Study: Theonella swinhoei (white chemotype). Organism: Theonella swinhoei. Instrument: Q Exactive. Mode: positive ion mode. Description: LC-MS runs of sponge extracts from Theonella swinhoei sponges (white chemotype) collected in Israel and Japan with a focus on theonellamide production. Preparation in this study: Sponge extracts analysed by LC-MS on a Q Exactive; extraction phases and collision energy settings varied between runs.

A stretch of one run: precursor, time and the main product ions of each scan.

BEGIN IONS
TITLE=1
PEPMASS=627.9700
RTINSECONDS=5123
227.2004 100
175.1329 20
149.0233 16
228.2038 14
422.8032 10
157.1223 10
233.1743 8
621.4178 5
447.2934 5
505.3348 4
563.3770 4
389.2498 4
485.8112 3
481.8180 3
END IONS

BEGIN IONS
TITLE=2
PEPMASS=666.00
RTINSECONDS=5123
495.2654 100
175.1328 89
496.2685 65
447.2924 60
389.2502 54
505.3343 53
563.3755 53
621.4156 47
233.1745 44
157.1224 44
439.2022 43
440.2081 23
359.0268 23
551.3257 18
END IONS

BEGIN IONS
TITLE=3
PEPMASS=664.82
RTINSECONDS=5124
495.2654 100
175.1328 46
496.2688 43
439.2027 42
233.1743 19
551.3277 18
157.1222 17
505.3340 13
563.3755 13
621.4175 12
440.2060 12
447.2925 12
383.1391 10
497.2739 10
END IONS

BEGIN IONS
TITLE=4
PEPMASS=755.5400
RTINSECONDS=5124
447.2921 100
505.3343 91
563.3762 89
175.1328 88
679.4595 84
621.4178 84
389.2505 76
737.5011 70
233.1745 43
157.1223 34
622.4205 33
680.4628 32
738.5038 30
448.2951 29
END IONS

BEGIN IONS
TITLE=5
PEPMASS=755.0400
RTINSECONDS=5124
175.1328 100
505.3339 98
447.2923 94
563.3760 91
621.4172 90
389.2506 79
679.4590 78
737.5018 72
233.1744 48
157.1222 39
680.4646 31
738.5038 30
622.4236 29
448.2966 27
END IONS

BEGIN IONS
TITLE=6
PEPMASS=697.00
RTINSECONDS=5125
175.1328 100
447.2925 87
505.3340 78
621.4177 73
389.2502 63
563.3763 61
233.1745 57
679.4594 54
157.1223 42
331.2085 26
506.3387 25
622.4213 24
680.4641 20
313.1978 20
END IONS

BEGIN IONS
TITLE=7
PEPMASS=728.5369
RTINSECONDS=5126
175.1329 100
233.1746 56
447.2923 54
505.3349 52
563.3755 47
679.4605 43
157.1223 41
621.4177 41
389.2503 37
680.4620 23
564.3796 20
622.4199 19
448.2964 18
506.3391 17
END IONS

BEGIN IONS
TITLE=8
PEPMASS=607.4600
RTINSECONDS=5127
175.1329 100
133.0860 76
157.1223 51
233.1742 42
447.2925 30
505.3347 27
389.2504 26
563.3762 20
217.1048 20
177.1117 16
176.1358 12
605.3824 12
265.9612 12
149.0233 10
END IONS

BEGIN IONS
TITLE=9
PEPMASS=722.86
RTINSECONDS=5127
175.1329 100
233.1745 48
157.1222 43
679.4595 30
621.4176 27
563.3765 27
495.2653 26
505.3343 26
447.2928 25
184.0733 24
389.2504 16
680.4626 12
551.3276 10
291.2140 10
END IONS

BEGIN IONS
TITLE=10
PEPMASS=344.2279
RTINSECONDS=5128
89.0603 100
133.0860 40
98.9846 33
90.0636 5
87.0447 5
174.9921 4
177.1121 4
96.0814 3
134.0893 3
71.0863 2
62.0609 2
57.0707 2
END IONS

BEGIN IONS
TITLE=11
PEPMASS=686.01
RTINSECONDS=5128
175.1329 100
149.0233 58
157.1223 46
679.4600 45
233.1747 41
621.4172 38
447.2924 36
505.3344 34
563.3761 33
389.2503 27
359.0280 19
684.4375 17
683.4343 15
680.4628 14
END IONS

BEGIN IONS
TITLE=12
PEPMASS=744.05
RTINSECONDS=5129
175.1329 100
413.2660 80
737.5020 72
679.4596 69
447.2927 69
621.4184 68
563.3765 64
505.3343 63
184.0735 58
389.2510 53
233.1743 49
157.1224 43
680.4628 30
738.5018 30
END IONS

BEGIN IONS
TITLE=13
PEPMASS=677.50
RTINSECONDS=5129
175.1328 100
233.1744 47
157.1223 42
563.3755 32
447.2915 25
621.4190 22
389.2505 21
505.3331 20
176.1361 10
159.1381 9
622.4218 9
149.0235 9
564.3797 9
675.4977 8
END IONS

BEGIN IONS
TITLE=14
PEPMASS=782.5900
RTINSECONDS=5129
175.1330 100
737.5018 85
563.3767 84
679.4594 84
447.2923 84
393.2971 79
621.4183 79
505.3344 77
389.2507 67
233.1745 48
413.2666 39
738.5036 29
622.4243 26
680.4631 23
END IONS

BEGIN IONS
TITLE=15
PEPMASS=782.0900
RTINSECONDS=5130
175.1329 100
621.4179 61
505.3346 60
679.4601 59
563.3764 58
393.2971 58
737.5014 55
447.2928 54
233.1747 52
389.2504 40
413.2670 25
331.2088 15
313.1972 13
680.4649 13
END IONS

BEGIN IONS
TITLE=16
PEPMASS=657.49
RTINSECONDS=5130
175.1328 100
233.1745 48
157.1223 45
227.2002 37
505.3349 25
447.2922 24
621.4196 22
563.3769 22
389.2511 17
176.1364 10
622.4232 10
159.1378 9
291.2160 9
367.2686 8
END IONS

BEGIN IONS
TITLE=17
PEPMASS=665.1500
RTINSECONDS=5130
495.2654 100
175.1328 60
496.2683 47
439.2025 43
157.1223 26
233.1743 25
551.3290 19
440.2066 13
383.1383 13
621.4188 11
563.3771 11
505.3335 11
663.4524 11
227.2002 10
END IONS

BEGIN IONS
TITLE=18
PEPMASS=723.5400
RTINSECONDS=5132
175.1328 100
679.4590 52
621.4179 50
505.3346 49
447.2927 49
563.3757 44
157.1223 44
721.4727 40
233.1745 39
389.2506 36
495.2652 26
313.1976 12
331.2090 11
184.0731 11
END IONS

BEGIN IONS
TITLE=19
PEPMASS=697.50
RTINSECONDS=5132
175.1328 100
447.2924 88
505.3337 79
563.3760 73
621.4179 72
389.2503 66
679.4599 64
233.1744 44
157.1221 37
680.4643 25
227.2004 24
622.4211 23
564.3792 22
448.2952 21
END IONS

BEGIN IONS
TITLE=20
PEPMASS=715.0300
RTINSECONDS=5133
175.1328 100
227.2004 97
233.1744 50
157.1223 42
563.3759 16
505.3323 15
621.4186 15
447.2939 15
679.4583 15
176.1362 12
389.2518 11
159.1379 10
291.2155 9
309.2272 8
END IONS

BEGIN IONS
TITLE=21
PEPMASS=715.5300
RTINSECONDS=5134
227.2004 100
175.1329 79
233.1746 33
157.1222 32
679.4598 28
621.4174 26
447.2917 23
505.3341 23
563.3774 22
389.2502 17
228.2040 13
680.4633 11
149.0233 10
291.2165 9
END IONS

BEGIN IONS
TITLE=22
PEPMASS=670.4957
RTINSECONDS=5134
227.2004 100
175.1328 36
233.1747 17
149.0233 17
157.1223 14
447.2925 10
505.3343 9
389.2501 8
563.3760 8
621.4188 8
176.1364 4
622.4242 4
283.2622 3
291.2159 3
END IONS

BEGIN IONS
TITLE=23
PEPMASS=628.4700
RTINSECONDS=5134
227.2004 100
422.8033 21
228.2038 18
175.1330 12
149.0234 10
485.8109 6
157.1225 6
233.1743 5
447.2935 5
377.8056 5
467.8008 4
563.3784 3
621.4190 3
505.3319 3
END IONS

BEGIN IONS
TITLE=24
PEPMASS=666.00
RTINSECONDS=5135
495.2660 100
175.1327 77
496.2668 72
447.2923 63
621.4193 52
439.2025 51
505.3349 51
389.2501 45
563.3768 45
157.1223 39
233.1738 38
359.0287 32
663.4466 25
440.2044 23
END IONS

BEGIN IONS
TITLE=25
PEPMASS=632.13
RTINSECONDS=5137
175.1328 100
422.8034 74
227.2003 49
233.1747 45
228.2037 43
413.2652 35
157.1222 34
447.2922 25
621.4167 23
149.0233 23
505.3337 23
423.8038 22
389.2499 22
133.0858 20
END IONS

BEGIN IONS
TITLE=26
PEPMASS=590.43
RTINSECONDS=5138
175.1329 100
413.2662 54
172.0944 52
233.1747 42
422.8033 32
291.2305 20
301.1394 17
423.8040 17
247.2057 16
414.2693 12
467.8022 11
165.0910 11
505.3324 11
447.2970 9
END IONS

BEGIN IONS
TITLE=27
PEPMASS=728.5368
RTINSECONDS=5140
175.1329 100
447.2927 51
505.3339 48
563.3771 44
621.4172 44
233.1747 43
389.2506 42
679.4600 39
157.1223 36
622.4227 25
680.4630 24
726.1633 23
726.4974 23
564.3782 22
END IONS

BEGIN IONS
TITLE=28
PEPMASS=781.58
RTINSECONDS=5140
175.1329 100
393.2972 55
233.1745 46
737.5018 40
563.3768 39
679.4584 38
447.2934 37
505.3333 35
621.4194 34
413.2663 26
389.2499 24
227.2001 14
291.2160 13
738.5051 13
END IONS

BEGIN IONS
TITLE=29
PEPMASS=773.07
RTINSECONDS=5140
175.1329 100
413.2660 55
233.1744 53
771.4857 40
679.4596 34
383.2036 33
737.5023 33
621.4167 30
505.3337 28
563.3770 28
414.2682 22
447.2932 21
389.2490 17
301.1401 17
END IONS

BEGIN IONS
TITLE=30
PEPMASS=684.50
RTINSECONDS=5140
175.1329 100
679.4601 45
233.1747 43
157.1224 40
621.4175 37
563.3766 36
447.2928 34
389.2506 33
505.3349 33
149.0234 25
680.4641 18
359.0290 17
460.3587 15
438.2879 13
END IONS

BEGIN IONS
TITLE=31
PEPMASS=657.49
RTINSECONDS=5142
175.1329 100
227.2004 69
233.1746 48
157.1223 48
447.2924 38
505.3340 37
621.4181 34
563.3776 34
389.2516 28
622.4233 12
159.1381 11
331.2094 11
228.2035 10
413.2624 10
END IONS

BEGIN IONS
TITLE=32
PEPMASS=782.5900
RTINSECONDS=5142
175.1329 100
563.3771 81
447.2924 79
621.4174 78
393.2977 78
505.3349 77
737.5016 75
679.4587 73
389.2509 68
233.1746 47
413.2655 37
680.4624 26
622.4205 23
331.2091 23
END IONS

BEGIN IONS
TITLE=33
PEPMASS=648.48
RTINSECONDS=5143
233.1746 100
447.2917 61
621.4197 53
563.3765 37
389.2517 36
505.3325 30
467.3074 27
291.2153 25
554.3715 25
265.9614 24
496.3260 23
612.4094 21
525.3515 21
227.2001 20
END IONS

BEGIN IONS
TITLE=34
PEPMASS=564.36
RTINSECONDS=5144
425.8272 100
407.8167 60
172.0942 60
481.8163 55
133.0860 54
443.8381 22
423.8327 15
173.0785 11
389.8055 11
177.1121 11
117.0913 10
463.8062 10
405.8226 9
403.7853 9
END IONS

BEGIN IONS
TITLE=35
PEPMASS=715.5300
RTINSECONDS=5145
227.2004 100
175.1329 64
233.1747 28
157.1223 27
621.4174 18
563.3768 18
447.2919 17
505.3343 17
679.4594 17
389.2507 13
228.2039 12
149.0234 8
291.2161 7
680.4659 7
END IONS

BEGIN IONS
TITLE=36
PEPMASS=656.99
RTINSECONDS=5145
175.1329 100
227.2003 52
233.1745 43
157.1223 43
505.3340 28
447.2924 26
621.4175 25
563.3764 25
389.2508 21
176.1363 11
159.1381 10
291.2163 10
655.3364 9
413.2660 9
END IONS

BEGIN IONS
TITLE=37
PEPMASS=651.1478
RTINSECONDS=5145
175.1329 100
233.1747 43
157.1223 42
621.4181 16
227.2005 14
563.3769 13
505.3354 13
149.0233 12
171.1380 12
291.2162 11
447.2927 11
176.1363 10
159.1380 10
389.2505 10
END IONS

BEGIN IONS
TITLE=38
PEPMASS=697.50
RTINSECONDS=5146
447.2921 100
563.3754 85
389.2505 85
505.3339 83
621.4179 76
679.4589 62
175.1329 54
564.3797 31
233.1741 30
331.2085 29
448.2965 26
506.3376 24
313.1987 23
622.4216 23
END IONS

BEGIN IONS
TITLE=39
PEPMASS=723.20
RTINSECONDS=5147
175.1329 100
233.1746 54
721.4725 45
157.1223 44
679.4598 43
563.3756 36
505.3340 36
447.2925 33
621.4187 32
495.2653 31
389.2502 29
184.0733 20
680.4619 16
438.2875 15
END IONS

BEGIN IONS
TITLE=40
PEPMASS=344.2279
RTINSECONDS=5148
89.0603 100
133.0860 38
98.9846 31
90.0635 5
177.1122 4
87.0446 4
174.9922 4
62.0609 3
134.0894 3
END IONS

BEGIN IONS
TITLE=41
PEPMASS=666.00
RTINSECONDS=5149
447.2924 100
505.3342 88
563.3766 82
175.1328 79
389.2503 76
621.4194 67
495.2654 61
496.2682 41
157.1223 38
233.1745 33
331.2092 28
439.2020 28
313.1980 26
564.3828 17
END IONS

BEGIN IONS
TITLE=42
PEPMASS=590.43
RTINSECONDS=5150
175.1328 100
413.2660 53
172.0943 46
233.1743 45
414.2697 18
422.8043 17
301.1394 14
563.3773 12
291.2298 12
247.2061 11
176.1363 11
423.8062 10
505.3330 9
174.0714 9
END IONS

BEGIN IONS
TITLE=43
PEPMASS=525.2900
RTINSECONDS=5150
525.2872 100
422.8033 16
425.8269 10
420.8083 7
407.8167 6
227.2004 5
377.8054 4
481.8167 4
426.8280 4
443.8383 3
408.8174 2
404.7905 2
482.8185 2
375.8113 2
END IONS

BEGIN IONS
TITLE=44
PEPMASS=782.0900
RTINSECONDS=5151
175.1330 100
737.5018 92
563.3764 91
621.4182 85
447.2927 85
679.4604 84
505.3344 81
393.2970 68
389.2509 63
233.1746 52
413.2669 33
680.4651 28
331.2086 22
738.5090 21
END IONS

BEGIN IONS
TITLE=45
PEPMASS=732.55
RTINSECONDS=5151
184.0734 100
175.1329 71
730.0009 44
233.1746 29
730.5065 25
157.1224 25
679.4608 15
621.4167 12
505.3344 11
563.3769 10
447.2915 10
389.2516 8
680.4629 6
159.1381 6
END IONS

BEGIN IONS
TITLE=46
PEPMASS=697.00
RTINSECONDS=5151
175.1328 100
447.2926 95
505.3342 86
563.3764 75
389.2502 74
679.4610 64
621.4188 63
233.1746 51
157.1222 44
331.2090 29
680.4641 26
564.3800 24
622.4208 24
506.3380 24
END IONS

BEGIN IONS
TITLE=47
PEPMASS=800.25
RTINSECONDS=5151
175.1329 100
167.0338 72
795.5420 55
737.5021 54
233.1748 51
679.4581 45
621.4175 41
797.5479 40
505.3339 35
563.3777 33
447.2920 31
796.5408 25
798.5538 23
389.2513 21
END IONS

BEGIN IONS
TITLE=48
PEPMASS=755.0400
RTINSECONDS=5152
175.1328 100
505.3340 94
447.2923 92
621.4181 89
563.3763 86
679.4588 79
389.2504 75
737.5010 75
233.1745 45
157.1223 39
680.4639 30
331.2089 29
622.4207 29
738.5062 26
END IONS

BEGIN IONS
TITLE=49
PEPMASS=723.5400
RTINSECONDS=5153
175.1329 100
233.1745 51
157.1223 47
621.4183 44
447.2925 41
679.4601 40
505.3344 39
563.3762 39
389.2507 31
721.4711 26
495.2650 22
467.3096 13
680.4660 12
159.1380 12
END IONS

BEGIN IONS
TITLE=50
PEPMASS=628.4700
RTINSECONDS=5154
227.2004 100
175.1328 19
228.2039 15
149.0234 13
157.1224 11
422.8033 11
233.1746 7
505.3333 5
621.4189 5
447.2924 4
563.3780 4
389.2518 3
377.8069 3
147.1017 2
END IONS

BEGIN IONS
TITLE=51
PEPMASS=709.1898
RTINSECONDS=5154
175.1328 100
233.1742 47
157.1223 42
227.2004 39
707.4835 27
679.4607 11
505.3335 11
159.1381 10
621.4180 10
176.1363 10
291.2156 9
563.3752 9
149.0231 9
447.2946 8
END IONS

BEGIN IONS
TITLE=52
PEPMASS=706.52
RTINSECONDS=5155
227.2004 100
233.1743 92
679.4589 48
621.4181 45
447.2919 43
563.3762 36
438.2874 35
389.2509 34
505.3329 33
496.3301 30
467.3078 28
525.3500 26
291.2152 22
680.4612 22
END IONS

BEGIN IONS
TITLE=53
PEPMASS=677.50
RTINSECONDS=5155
175.1329 100
233.1745 45
157.1222 39
621.4200 32
447.2914 27
563.3745 27
505.3344 25
389.2513 16
176.1365 12
675.5062 12
247.2052 12
149.0234 10
622.4234 10
159.1377 9
END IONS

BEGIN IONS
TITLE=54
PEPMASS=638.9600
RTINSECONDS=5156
447.2922 100
505.3335 75
175.1328 73
389.2503 72
563.3757 65
621.4176 57
233.1744 32
157.1220 29
331.2083 28
506.3364 24
313.1978 23
448.2959 21
622.4246 18
149.0232 16
END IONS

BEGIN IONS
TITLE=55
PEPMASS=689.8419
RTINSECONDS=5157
175.1328 100
233.1745 48
157.1223 37
149.0233 22
447.2928 22
679.4592 20
505.3341 19
621.4174 18
563.3760 18
389.2506 16
413.2657 14
176.1362 11
227.2003 11
291.2155 10
END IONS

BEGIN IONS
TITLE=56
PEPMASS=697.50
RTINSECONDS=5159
175.1329 100
505.3352 78
447.2922 77
389.2501 62
563.3769 62
679.4586 56
621.4179 55
233.1749 47
157.1225 37
331.2090 26
506.3364 24
227.2002 22
564.3817 21
680.4620 19
END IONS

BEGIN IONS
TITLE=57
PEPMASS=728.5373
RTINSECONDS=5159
175.1328 100
447.2923 71
505.3345 62
621.4188 54
679.4597 52
389.2506 51
563.3765 51
233.1746 42
157.1223 38
680.4623 31
622.4232 31
726.1658 28
448.2967 27
506.3383 24
END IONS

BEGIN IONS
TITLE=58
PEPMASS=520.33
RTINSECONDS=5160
130.1592 100
133.0860 20
299.0615 16
131.1626 10
300.0619 5
177.1122 5
167.0554 4
344.9759 3
117.0913 3
149.0447 3
301.0590 3
423.8321 3
END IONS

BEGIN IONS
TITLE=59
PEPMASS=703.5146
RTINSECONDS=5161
175.1329 100
679.4606 70
505.3344 64
701.3860 61
447.2930 60
563.3759 59
621.4188 58
233.1749 55
389.2505 41
157.1223 38
680.4639 22
622.4199 22
227.2001 20
467.3086 17
END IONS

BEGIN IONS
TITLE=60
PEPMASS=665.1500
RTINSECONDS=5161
495.2658 100
175.1329 45
439.2031 42
496.2686 41
663.4553 19
157.1225 19
551.3271 16
440.2070 15
233.1744 15
621.4177 11
552.3317 10
505.3337 10
447.2932 10
497.2729 10
END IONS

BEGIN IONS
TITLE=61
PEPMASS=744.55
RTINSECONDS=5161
175.1329 100
184.0734 82
413.2658 54
447.2932 46
233.1744 45
679.4596 45
737.5004 42
505.3334 41
157.1222 41
621.4186 40
563.3773 34
389.2507 30
738.5063 22
438.2871 21
END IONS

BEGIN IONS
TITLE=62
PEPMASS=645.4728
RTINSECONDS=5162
175.1329 100
233.1744 42
157.1222 39
621.4175 37
447.2920 34
505.3347 33
563.3757 32
389.2502 27
622.4250 13
564.3794 12
448.2959 11
331.2072 11
176.1364 10
506.3360 10
END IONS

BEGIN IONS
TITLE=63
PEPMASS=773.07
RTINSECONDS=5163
175.1329 100
413.2657 60
233.1746 49
771.4852 38
737.5006 24
383.2043 23
679.4604 22
621.4175 21
505.3340 18
563.3738 18
447.2921 16
184.0731 16
414.2698 16
389.2494 13
END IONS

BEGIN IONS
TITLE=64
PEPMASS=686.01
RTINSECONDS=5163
175.1329 100
149.0233 89
505.3340 55
621.4194 54
679.4581 54
157.1222 50
447.2927 50
563.3770 44
233.1747 43
683.4337 41
389.2503 38
684.4422 29
359.0279 26
255.2318 20
END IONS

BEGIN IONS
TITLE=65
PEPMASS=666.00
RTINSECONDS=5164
175.1329 100
495.2656 72
447.2928 66
563.3754 59
505.3340 58
621.4174 54
389.2500 52
496.2686 50
233.1746 46
157.1223 41
439.2029 34
227.2004 20
331.2086 19
440.2079 18
END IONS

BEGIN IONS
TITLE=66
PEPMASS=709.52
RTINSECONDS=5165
175.1328 100
227.2004 54
233.1743 49
157.1223 42
707.4854 30
679.4584 17
621.4168 14
563.3750 14
149.0232 13
505.3343 12
447.2919 11
228.2034 11
176.1364 10
389.2506 9
END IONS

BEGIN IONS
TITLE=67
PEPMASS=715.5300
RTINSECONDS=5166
227.2003 100
175.1329 75
233.1745 38
157.1223 32
505.3340 19
563.3761 18
679.4597 17
447.2921 16
621.4186 16
389.2495 13
228.2043 11
149.0233 10
291.2169 9
159.1381 8
END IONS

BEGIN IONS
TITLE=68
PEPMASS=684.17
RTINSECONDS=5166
175.1329 100
679.4600 62
447.2931 52
563.3766 50
621.4167 48
233.1744 46
505.3339 44
157.1220 38
389.2505 37
149.0233 35
496.2660 33
359.0279 22
681.4662 20
622.4219 19
END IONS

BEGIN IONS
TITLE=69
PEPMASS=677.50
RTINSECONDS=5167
175.1329 100
233.1747 44
157.1223 44
505.3364 34
563.3753 31
621.4178 31
389.2502 23
447.2925 22
247.2052 14
159.1380 11
564.3834 11
622.4194 11
291.2347 8
675.5114 6
END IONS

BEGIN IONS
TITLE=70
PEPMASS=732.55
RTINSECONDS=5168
184.0734 100
175.1329 100
233.1746 46
157.1223 32
679.4584 14
730.0031 12
563.3762 12
505.3335 11
621.4189 11
291.2161 11
447.2932 11
176.1362 9
730.5085 9
159.1381 9
END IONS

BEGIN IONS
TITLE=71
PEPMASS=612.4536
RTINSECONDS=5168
175.1329 100
227.2005 94
157.1223 45
233.1747 41
447.2925 25
313.2737 22
505.3333 22
563.3760 21
285.0094 21
389.2501 21
579.5349 20
133.0859 18
341.3047 18
149.0235 16
END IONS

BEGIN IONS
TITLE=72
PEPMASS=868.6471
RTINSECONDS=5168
175.1329 100
157.1223 47
233.1747 34
737.5023 25
679.4586 24
853.5868 22
505.3364 19
795.5470 18
621.4173 16
447.2936 15
563.3751 13
176.1362 12
389.2495 12
159.1382 11
END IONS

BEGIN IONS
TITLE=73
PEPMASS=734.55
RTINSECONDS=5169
175.1329 100
184.0733 91
233.1747 51
157.1223 41
563.3766 26
679.4583 25
447.2930 25
621.4186 24
505.3345 23
389.2508 18
227.2002 14
680.4642 12
159.1384 11
291.2160 10
END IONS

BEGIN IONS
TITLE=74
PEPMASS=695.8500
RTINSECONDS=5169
175.1329 100
505.3336 55
447.2924 50
233.1746 47
157.1223 47
563.3758 45
621.4166 43
679.4611 42
389.2509 38
331.2098 20
506.3383 15
149.0235 14
564.3821 13
291.2168 12
END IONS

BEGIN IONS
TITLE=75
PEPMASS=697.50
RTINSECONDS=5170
447.2926 100
505.3342 88
389.2506 85
563.3762 81
621.4181 79
175.1329 73
679.4595 71
233.1746 34
331.2091 31
157.1223 29
680.4628 28
564.3788 26
313.1985 25
448.2954 24
END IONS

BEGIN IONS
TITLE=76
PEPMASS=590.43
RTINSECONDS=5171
175.1329 100
413.2659 80
172.0943 62
422.8027 44
233.1747 42
414.2699 28
291.2349 24
247.2053 20
423.8040 16
301.1407 16
563.3761 16
174.0719 15
588.4537 14
505.3332 14
END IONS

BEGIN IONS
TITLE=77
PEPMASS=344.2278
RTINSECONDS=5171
89.0603 100
133.0861 40
98.9847 35
174.9923 5
177.1122 4
90.0636 4
87.0447 4
134.0893 3
96.0814 2
END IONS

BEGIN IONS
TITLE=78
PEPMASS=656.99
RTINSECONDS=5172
175.1329 100
157.1223 42
233.1745 41
227.2005 41
563.3765 26
621.4191 24
505.3346 22
447.2922 22
389.2497 15
176.1363 10
159.1379 10
291.2157 8
149.0234 8
413.2643 7
END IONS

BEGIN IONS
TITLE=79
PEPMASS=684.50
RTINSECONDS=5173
175.1329 100
679.4603 48
233.1747 48
621.4177 45
447.2927 43
157.1223 42
563.3768 41
505.3344 38
149.0235 33
389.2504 28
680.4637 19
359.0270 19
467.3064 15
622.4210 14
END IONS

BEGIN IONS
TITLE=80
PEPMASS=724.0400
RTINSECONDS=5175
175.1329 100
447.2923 54
679.4600 52
621.4182 50
505.3351 48
563.3766 47
233.1747 45
389.2505 41
157.1224 41
495.2645 23
331.2088 15
313.1984 15
680.4631 14
721.4732 13
END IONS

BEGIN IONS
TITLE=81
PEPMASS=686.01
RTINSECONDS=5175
233.1749 100
679.4603 74
505.3332 72
621.4170 67
447.2922 67
683.4330 57
563.3759 52
684.4377 49
389.2516 46
359.0292 35
255.2328 34
291.2164 29
622.4193 24
680.4630 24
END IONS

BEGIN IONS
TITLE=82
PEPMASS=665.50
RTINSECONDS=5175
495.2658 100
175.1330 67
496.2692 52
439.2035 42
233.1745 31
157.1224 30
447.2927 25
505.3346 24
621.4171 23
551.3286 22
389.2505 22
563.3768 19
663.4518 19
440.2075 15
END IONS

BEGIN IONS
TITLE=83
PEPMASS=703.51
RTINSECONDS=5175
701.3885 100
679.4606 71
175.1330 66
621.4182 62
447.2926 59
563.3766 56
505.3343 54
389.2505 43
700.9815 43
233.1746 32
438.2881 28
227.2007 27
157.1224 27
467.3077 26
END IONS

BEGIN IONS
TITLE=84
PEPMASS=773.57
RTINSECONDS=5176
175.1330 100
233.1747 46
413.2654 31
737.5022 27
679.4595 24
563.3754 24
505.3342 24
447.2932 23
621.4183 22
383.2047 21
771.4832 19
389.2503 16
414.2669 13
184.0734 12
END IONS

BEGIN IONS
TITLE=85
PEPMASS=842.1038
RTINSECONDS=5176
621.4186 100
117.0913 98
679.4587 95
563.3762 95
737.5015 90
447.2924 88
505.3346 87
795.5430 81
389.2504 77
175.1327 55
796.5469 45
738.5042 43
680.4665 41
622.4214 38
END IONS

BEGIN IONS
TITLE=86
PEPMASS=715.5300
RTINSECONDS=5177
227.2005 100
175.1330 65
233.1747 32
157.1224 28
447.2927 18
505.3353 18
621.4180 17
679.4605 17
563.3756 16
389.2498 13
228.2038 11
149.0233 9
291.2159 8
176.1361 7
END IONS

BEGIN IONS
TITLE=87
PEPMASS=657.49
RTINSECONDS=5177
175.1328 100
233.1747 48
157.1223 47
227.2004 47
505.3343 33
621.4189 31
447.2919 29
563.3751 25
389.2484 20
622.4172 11
159.1381 11
176.1360 9
228.2036 8
291.2164 8
END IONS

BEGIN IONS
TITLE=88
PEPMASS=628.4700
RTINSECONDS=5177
227.2004 100
228.2039 18
422.8035 15
175.1328 15
149.0234 12
157.1222 7
233.1745 6
447.2930 5
485.8142 5
377.8053 4
563.3753 4
505.3342 4
389.2494 4
621.4174 4
END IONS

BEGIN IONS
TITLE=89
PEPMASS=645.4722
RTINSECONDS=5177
175.1329 100
621.4174 48
233.1745 43
157.1224 42
563.3784 40
505.3339 40
447.2930 39
389.2508 33
622.4167 17
176.1366 17
642.9348 16
506.3366 14
149.0233 14
564.3809 13
END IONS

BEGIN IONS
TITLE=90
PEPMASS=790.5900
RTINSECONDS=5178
175.1329 100
233.1746 49
788.0429 42
788.5466 21
737.5007 15
227.2001 15
679.4572 15
563.3789 12
621.4200 11
447.2912 10
389.2486 10
291.2163 10
505.3326 9
184.0735 8
END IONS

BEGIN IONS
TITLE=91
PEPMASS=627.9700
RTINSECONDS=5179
227.2004 100
228.2037 15
175.1329 13
422.8033 11
149.0232 10
157.1223 6
233.1743 4
447.2917 4
621.4200 4
563.3783 3
505.3333 3
389.2497 3
485.8128 3
481.8172 2
END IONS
